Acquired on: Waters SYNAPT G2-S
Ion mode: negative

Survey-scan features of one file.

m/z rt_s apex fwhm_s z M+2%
318.951 703 3.4e2 112 - -
847.719 703 2.1e2 56 - -
136.862 703 2.0e2 36 - -
381.230 707 1.6e3 32 1 -
376.905 707 3.4e2 36 - -
810.761 707 3.0e2 116 - -
768.768 707 2.5e2 40 - -
144.045 707 2.1e2 45 - -
766.765 707 1.8e2 56 - -
205.937 707 1.6e2 23 - -
187.097 711 4.2e2 181 - -
114.933 711 1.6e2 28 - -
338.865 715 3.9e2 156 - -
728.721 715 3.2e2 117 - -
181.976 715 3.0e2 45 - -
225.956 715 2.8e2 71 - -
353.199 715 1.8e2 32 - -
279.163 718 7.1e2 36 - -
196.024 718 4.6e2 128 - -
642.755 718 4.1e2 36 - -
491.359 718 4.1e2 144 - -
810.678 718 2.1e2 113 - -
165.041 718 2.0e2 32 - -
576.773 718 2.0e2 48 - -
691.533 718 1.8e2 56 - -
275.025 718 1.3e2 25 - -
830.746 723 6.5e2 28 - -
780.743 723 3.6e2 28 - -
825.808 723 3.2e2 68 - -
808.739 723 2.7e2 28 - -
434.855 723 2.6e2 68 - -
586.810 723 2.0e2 43 - -
686.741 723 1.9e2 36 - -
486.865 727 4.4e2 41 - -
532.797 727 3.8e2 68 - -
637.828 727 3.6e2 23 - -
780.776 727 3.4e2 36 - -
818.741 727 2.7e2 20 - -
428.959 727 2.0e2 36 - -
822.722 731 4.4e2 16 1 -
